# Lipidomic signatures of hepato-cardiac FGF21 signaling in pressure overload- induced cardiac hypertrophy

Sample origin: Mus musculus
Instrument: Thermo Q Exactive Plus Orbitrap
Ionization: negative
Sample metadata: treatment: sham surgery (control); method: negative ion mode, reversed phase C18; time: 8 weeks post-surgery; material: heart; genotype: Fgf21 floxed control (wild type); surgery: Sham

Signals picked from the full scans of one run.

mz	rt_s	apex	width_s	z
293.1793	443	6.8e4	8	-
212.8450	443	6.8e4	22	-
298.8671	443	6.7e4	18	-
299.0154	443	6.5e4	12	-
206.8499	444	1.9e5	22	-
325.1807	444	1.5e5	40	-
180.8549	444	1.3e5	19	-
609.0386	444	6.4e4	14	-
641.0250	444	6.1e4	7	-
922.4611	445	3.9e5	11	1
209.8798	445	7.3e4	15	-
309.1746	445	7.0e4	33	-
207.8777	446	1.5e5	20	-
839.6195	446	1.2e5	26	-
204.8781	446	8.8e4	22	-
297.1532	446	4.3e5	70	-
240.8250	446	4.2e5	23	-
959.6207	446	4.2e5	8	1
242.8233	446	2.7e5	22	-
176.8583	446	1.4e5	4	-
311.1637	446	1.3e5	59	-
247.8238	446	8.6e4	14	-
911.4299	446	6.7e4	3	-
533.0427	446	6.6e4	17	-
164.9957	446	6.2e4	7	-
243.8240	447	4.1e5	23	-
336.8563	447	4.1e5	17	1
161.8844	447	3.7e5	20	-
866.5928	447	3.2e5	12	1
245.8243	447	3.1e5	17	-
248.8257	447	3.0e5	17	-
334.8556	447	2.5e5	22	-
836.5470	447	2.2e5	13	1
156.9798	447	1.4e5	46	-
205.8770	447	1.2e5	29	-
297.1466	447	8.1e4	50	-
245.0042	447	6.5e4	17	-
423.0082	447	6.1e4	25	-
333.8567	448	2.6e5	14	-
198.8636	448	1.5e5	18	-
840.6219	448	8.1e4	25	-
304.8661	448	7.2e4	15	-
337.0298	448	6.6e4	17	-
201.8582	449	2.9e5	26	-
330.8576	449	1.9e5	20	-
258.9008	449	1.8e5	21	-
156.0654	449	7.4e4	17	-
243.9529	449	7.4e4	11	-
812.5466	450	2.9e5	12	1
332.8560	450	1.4e5	18	-
335.8567	450	1.4e5	19	-
848.4556	450	6.9e4	4	-
356.9994	450	6.8e4	19	-
804.5563	451	9.7e4	7	1
897.4601	451	9.0e4	8	-
202.8564	451	7.6e4	10	-
180.9883	451	7.3e4	31	-
217.8777	451	6.4e4	6	-
215.8454	451	6.2e4	9	-
338.8581	452	1.6e5	16	-
826.5627	452	1.5e5	14	1
243.9058	452	1.1e5	11	-
913.4544	452	7.5e4	5	-
864.4501	452	7.3e4	12	-
227.9066	452	7.2e4	8	-
222.9994	452	7.1e4	25	-
226.9942	452	6.5e4	27	-
158.0811	453	4.8e5	19	1
172.0968	453	3.9e5	32	-
405.0175	453	1.0e5	15	-
383.0156	453	8.5e4	18	-
226.9088	453	7.5e4	5	-
371.0154	453	7.2e4	28	-
1207.7701	453	6.5e4	9	1
199.8502	454	3.2e5	12	-
244.8971	454	2.4e5	9	-
198.9035	454	1.1e5	7	-
183.9162	454	1.1e5	9	-
212.9102	454	8.2e4	13	-
200.8505	454	7.1e4	10	-
259.9010	454	6.5e4	10	-
752.5247	454	6.1e4	5	-
761.5349	455	5.0e5	11	1
245.8947	455	1.6e5	10	-
221.1290	455	1.2e5	17	-
216.8532	455	1.0e5	13	-
161.8883	455	7.5e4	21	-
262.9951	455	7.0e4	22	-
228.9054	455	6.7e4	9	-
193.9258	455	1.2e5	30	-
762.5661	455	1.0e5	25	-
387.0271	455	8.9e4	19	-
273.0168	456	8.7e4	59	-
415.0216	456	7.1e4	29	-
162.9976	456	6.5e4	29	-
766.5407	457	1.8e5	8	1
373.0111	457	9.5e4	21	-
204.9886	457	7.6e4	36	-
204.9396	457	4.3e5	25	-
342.8556	457	9.4e4	13	-
291.0073	457	8.2e4	31	-
162.8872	457	7.9e4	26	-
763.6046	458	9.4e4	27	-
433.0119	458	6.9e4	17	-
341.8579	458	6.6e4	11	-
545.0259	458	6.2e4	13	-
202.9389	459	4.2e5	15	-
341.0043	459	1.0e5	17	-
323.0139	459	9.0e4	17	-
192.9885	459	8.0e4	22	-
229.0089	459	6.9e4	24	-
501.0363	459	6.6e4	22	-
579.0278	459	6.5e4	30	-
339.0084	459	6.5e4	28	-
533.0426	459	6.4e4	5	-
1026.5237	460	1.6e5	8	-
246.9998	460	9.9e4	49	-
801.5497	460	9.3e4	9	-
707.0545	460	7.5e4	5	-
353.0247	460	7.4e4	29	-
469.0300	460	7.3e4	14	-
419.0331	460	7.3e4	16	-
202.9930	460	7.0e4	18	-
639.0662	460	6.3e4	13	-
619.0413	460	6.3e4	9	-
487.0206	460	6.1e4	24	-
236.9299	461	1.5e5	53	-
864.6128	461	1.1e5	4	-
842.5920	461	7.5e4	5	-
451.0393	461	7.3e4	27	-
479.0338	461	6.4e4	31	-
1028.5240	461	2.0e5	10	-
176.8865	461	1.3e5	23	-
235.1085	461	8.5e4	68	-
202.9388	462	4.7e5	38	-
192.8894	463	4.4e5	31	-
895.5824	463	4.3e5	15	-
220.8768	463	3.0e5	27	-
216.8789	463	2.5e5	29	-
218.8772	463	2.1e5	26	-
178.9766	463	7.8e4	17	-
253.1191	463	6.9e4	12	-
189.8879	464	4.4e5	19	-
198.9409	464	4.4e5	52	-
186.8870	464	3.9e5	49	-
160.8848	464	3.8e5	8	-
155.8857	464	3.8e5	56	-
219.8778	464	3.6e5	9	-
158.8848	464	3.4e5	64	-
163.8863	464	3.3e5	15	-
157.8838	464	3.1e5	10	-
224.8797	464	1.9e5	55	-
877.7361	464	1.4e5	8	-
206.9717	464	1.3e5	8	-
820.5574	464	1.1e5	11	-
327.2331	464	1.1e5	12	-
180.8893	464	7.7e4	62	-
159.8836	465	4.2e5	28	-
221.8781	465	1.8e5	33	-
180.9723	465	1.5e5	11	-
819.5479	465	1.2e5	9	-
858.5656	465	1.1e5	8	-
283.2642	465	1.0e5	14	-
947.5824	465	8.6e4	17	-
543.0465	465	7.6e4	24	-
993.5739	466	3.1e5	15	-
178.8870	466	2.1e5	12	-
672.4983	466	1.1e5	6	-
643.0406	466	7.9e4	26	-
163.8883	466	7.0e4	20	-
175.8876	467	1.0e5	26	-
257.0051	467	6.5e4	27	-
896.5863	468	2.8e5	12	-
1027.5231	468	2.6e5	21	-
946.5808	468	1.4e5	21	-
715.5771	468	1.0e5	12	-
821.5793	468	9.4e4	8	-
869.5682	468	3.0e5	9	1
203.9401	468	2.7e5	52	-
870.4465	468	1.2e5	9	-
283.0012	468	8.9e4	17	-
992.5695	469	3.8e5	15	-
822.4396	469	3.1e5	5	1
715.5663	469	1.5e5	5	-
259.0010	469	1.2e5	57	-
399.0097	469	6.2e4	11	-
234.9291	470	1.5e5	45	-
174.8868	470	1.1e5	16	-
200.9392	471	2.5e5	51	-
923.4115	471	9.0e4	5	-
403.0218	471	6.4e4	12	-
1026.5237	471	1.6e5	6	-
481.0127	471	6.9e4	5	-
231.0047	472	7.4e4	28	-
848.4547	473	2.8e5	8	1
766.5399	473	2.7e5	10	1
906.6141	473	1.8e5	10	-
864.4508	473	1.2e5	5	1
926.4102	473	9.6e4	4	-
583.0398	473	7.8e4	32	-
633.0373	473	7.1e4	28	-
245.0035	473	6.7e4	9	-
154.9913	473	6.3e4	29	-
549.0376	473	6.1e4	4	-
201.9400	474	4.4e5	52	-
158.8918	474	3.9e5	33	-
206.9416	474	3.0e5	51	-
897.4582	474	1.5e5	10	1
896.4604	474	1.0e5	11	-
1483.0945	474	7.8e4	7	-
212.9971	474	7.1e4	5	-
621.0380	474	6.9e4	20	-
925.4127	474	6.8e4	4	-
172.8885	474	1.1e5	25	-
730.6193	474	8.9e4	35	-
207.0042	474	6.3e4	11	-
235.9305	474	6.1e4	25	-
371.0152	475	8.9e4	27	-
255.2330	475	7.5e4	22	-
551.0333	475	6.9e4	30	-
477.0180	475	6.7e4	8	-
1482.0909	476	8.8e4	8	-
718.5225	476	8.6e4	8	-
180.9883	476	7.0e4	36	-
251.1401	476	6.8e4	29	-
834.7650	477	4.9e5	11	1
833.7591	477	2.9e5	10	-
892.5388	477	1.3e5	11	-
323.0137	477	1.1e5	21	-
174.9550	477	1.1e5	40	-
832.7526	477	1.0e5	8	-
768.5325	477	1.0e5	10	1
152.9956	477	6.6e4	34	-
836.5818	478	2.5e5	11	1
718.5407	478	2.4e5	11	1
795.5512	478	1.3e5	11	1
850.5976	478	1.2e5	11	1
341.0042	478	9.8e4	19	-
383.0155	478	8.8e4	32	-
846.5484	478	7.6e4	10	-
463.0225	478	6.6e4	11	-
301.0118	478	6.2e4	27	-
230.9874	478	6.3e4	9	-
483.0089	478	6.3e4	12	-
927.4910	479	1.4e5	11	1
726.6457	479	9.0e4	37	-
926.4930	479	8.1e4	9	-
356.9992	479	7.2e4	30	-
245.0040	479	6.3e4	10	-
721.0692	479	6.2e4	9	-
893.5411	479	6.2e4	11	-
814.5982	480	2.1e5	10	1
355.0202	480	1.2e5	38	-
233.9303	480	1.1e5	36	-
405.0173	480	8.9e4	19	-
719.5440	480	8.0e4	5	-
305.0231	480	8.3e4	68	-
788.5247	480	8.2e4	13	-
308.9980	480	6.7e4	25	-
593.0435	480	6.3e4	34	-
180.9724	481	1.4e5	21	-
342.8556	481	9.8e4	21	-
387.0270	481	8.8e4	30	-
212.9972	481	7.8e4	14	-
230.9873	481	6.1e4	14	-
307.0022	481	6.1e4	23	-
291.0074	482	1.1e5	26	-
166.0862	482	7.4e4	28	-
218.1293	482	6.9e4	25	-
289.0115	482	6.8e4	30	-
221.1290	483	1.2e5	31	-
250.9947	483	9.8e4	37	-
351.0090	483	9.4e4	19	-
373.0110	483	9.0e4	37	-
262.9950	483	7.6e4	32	-
451.0024	483	6.1e4	21	-
161.8844	484	4.3e5	20	-
154.9729	484	1.0e5	20	-
742.6325	484	7.7e4	32	-
234.9996	484	7.3e4	30	-
193.9258	484	9.4e4	34	-
279.1716	484	7.7e4	27	-
812.5822	484	7.4e4	19	-
156.0654	484	6.6e4	24	-
437.0235	485	7.7e4	36	-
363.0093	485	6.5e4	21	-
487.3799	485	6.3e4	4	-
365.0248	486	7.3e4	23	-
267.0063	486	6.6e4	35	-
839.6195	486	8.7e4	23	-
161.8883	486	8.0e4	25	-
265.0106	486	6.3e4	27	-
332.9983	486	6.2e4	18	-
850.5615	487	2.6e5	22	-
341.8578	488	7.7e4	20	-
204.9886	488	7.1e4	31	-
675.0472	488	6.1e4	26	-
847.4426	488	8.1e4	10	-
451.0394	488	7.3e4	30	-
163.8884	488	6.3e4	23	-
241.0102	489	1.3e5	27	-
164.8879	489	1.2e5	31	-
164.8943	490	3.7e5	13	-
953.5068	490	2.7e5	14	-
952.5080	490	1.9e5	13	-
851.5646	490	1.6e5	16	-
822.5701	490	1.4e5	13	1
838.5611	490	1.4e5	16	1
866.5929	490	1.1e5	11	1
219.1133	490	1.1e5	32	-
230.9312	490	9.8e4	28	-
419.0330	490	9.5e4	21	-
1458.0923	490	9.0e4	9	1
339.0085	490	8.7e4	20	-
533.0424	490	7.8e4	24	-
340.8599	490	7.6e4	19	-
483.0456	490	7.5e4	17	-
750.5661	490	7.3e4	9	-
563.0335	490	6.1e4	23	-
744.5563	491	4.1e5	15	1
159.8837	491	3.1e5	23	-
824.5820	491	8.0e4	9	-
212.9972	491	7.4e4	13	-
171.0188	491	7.2e4	29	-
315.0078	491	6.6e4	10	-
918.5548	492	2.5e5	14	1
762.6009	492	1.6e5	33	1
798.4404	492	8.3e4	8	-
469.0298	492	7.2e4	32	-
818.5711	492	4.5e5	9	1
821.5667	492	3.0e5	13	-
337.0298	492	9.8e4	34	-
411.3851	492	9.0e4	12	-
796.5456	492	8.2e4	8	-
226.9941	492	7.2e4	37	-
453.0183	492	6.1e4	26	-
954.5081	493	1.8e5	15	1
872.5645	493	1.6e5	13	1
625.0499	493	7.4e4	30	-
629.0255	493	6.2e4	9	-
728.5246	494	2.2e5	9	1
281.2488	494	7.0e4	13	-
479.0340	494	6.4e4	31	-
843.5933	495	1.4e5	28	1
827.6291	495	1.3e5	9	1
909.4592	495	1.0e5	9	-
197.0022	495	8.6e4	16	-
333.0183	495	6.4e4	37	-
218.9880	496	1.2e5	38	-
859.5883	496	3.0e5	28	1
178.8574	497	9.9e4	6	-
696.4887	497	9.8e4	6	1
599.5010	498	2.6e5	8	1
447.0276	498	7.3e4	37	-
298.1565	498	7.3e4	34	-
214.9930	499	8.3e4	38	-
938.4107	499	7.7e4	6	-
527.0347	499	7.4e4	10	-
519.0269	499	7.2e4	32	-
565.0487	499	6.8e4	13	-
860.4549	499	2.0e5	8	1
483.4358	499	9.5e4	14	-
413.0257	499	8.4e4	34	-
212.8486	500	2.1e5	7	-
808.5504	500	1.6e5	10	-
210.8477	500	1.4e5	16	-
182.8605	500	1.2e5	13	-
206.8499	500	1.1e5	9	-
188.9971	500	9.5e4	34	-
156.9798	500	9.1e4	35	-
395.0351	500	7.7e4	4	-
497.0247	500	7.3e4	17	-
474.2863	500	6.8e4	22	-
445.0319	500	6.3e4	6	-
178.8577	501	2.1e5	9	-
871.5828	501	1.5e5	8	1
968.5691	501	1.4e5	7	-
182.8554	501	1.3e5	21	-
515.0150	501	6.6e4	36	-
859.5316	501	6.3e4	4	-
209.8489	502	1.2e5	12	-
625.5532	502	1.1e5	7	-
1002.5230	502	8.9e4	7	-
922.5794	502	8.6e4	3	-
349.0134	502	8.6e4	28	-
319.0027	502	8.0e4	5	-
794.5707	503	3.6e5	10	1
340.2037	503	1.3e5	29	-
150.8882	503	7.7e4	16	-
236.9953	503	7.0e4	32	-
651.0487	503	7.0e4	11	-
623.0537	503	6.8e4	8	-
766.5402	503	1.7e5	16	-
467.0340	503	8.2e4	3	-
529.0308	503	7.6e4	34	-
941.4730	503	6.6e4	8	-
844.5642	504	1.5e5	8	1
1003.5220	504	1.5e5	7	-
211.8492	504	9.3e4	10	-
381.0198	504	8.8e4	27	-
